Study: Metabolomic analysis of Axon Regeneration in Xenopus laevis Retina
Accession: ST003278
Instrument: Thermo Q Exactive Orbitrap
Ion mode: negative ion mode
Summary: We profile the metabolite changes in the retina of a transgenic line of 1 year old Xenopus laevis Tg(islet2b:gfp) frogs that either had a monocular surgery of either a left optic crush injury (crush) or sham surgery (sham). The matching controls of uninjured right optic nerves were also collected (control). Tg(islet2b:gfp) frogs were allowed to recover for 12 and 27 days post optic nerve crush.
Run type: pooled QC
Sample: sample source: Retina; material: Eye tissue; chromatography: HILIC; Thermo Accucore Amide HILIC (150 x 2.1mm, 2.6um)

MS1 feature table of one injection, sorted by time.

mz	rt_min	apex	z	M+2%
209.833	2.63	6.2e4	-	-
128.958	2.63	5.8e4	-	-
158.978	2.63	5.7e4	-	-
102.956	2.63	4.6e4	-	-
105.018	2.63	4.5e4	-	-
436.071	2.63	4.1e4	-	-
248.960	2.63	3.9e4	-	-
273.827	2.63	3.7e4	-	-
207.918	2.63	3.3e4	-	-
197.889	2.63	3.0e4	-	-
119.946	2.63	2.8e4	-	-
188.861	2.63	2.4e4	-	-
159.886	2.63	2.3e4	-	-
368.084	2.63	2.2e4	-	-
186.897	2.63	2.2e4	-	-
311.169	2.63	2.1e4	-	-
206.921	2.63	2.0e4	-	-
197.812	2.63	1.9e4	-	-
316.948	2.63	1.8e4	-	-
197.963	2.63	1.8e4	-	-
219.855	2.63	1.6e4	-	-
387.026	2.63	1.5e4	-	-
339.200	2.63	1.4e4	-	-
196.946	2.63	1.3e4	-	-
177.844	2.63	1.3e4	-	-
188.932	2.63	1.2e4	-	-
175.968	2.63	1.2e4	-	-
173.093	2.63	1.2e4	-	-
265.951	2.63	1.2e4	-	-
329.131	2.63	1.1e4	-	-
789.413	2.63	1.1e4	-	-
196.892	2.63	1.1e4	-	-
382.100	2.63	9.7e3	-	-
378.125	2.63	9.4e3	-	-
232.858	2.63	8.3e3	-	-
301.100	2.63	7.8e3	-	-
308.981	2.63	7.8e3	-	-
601.029	2.63	7.7e3	-	-
233.112	2.63	7.6e3	-	-
364.109	2.63	7.5e3	-	-
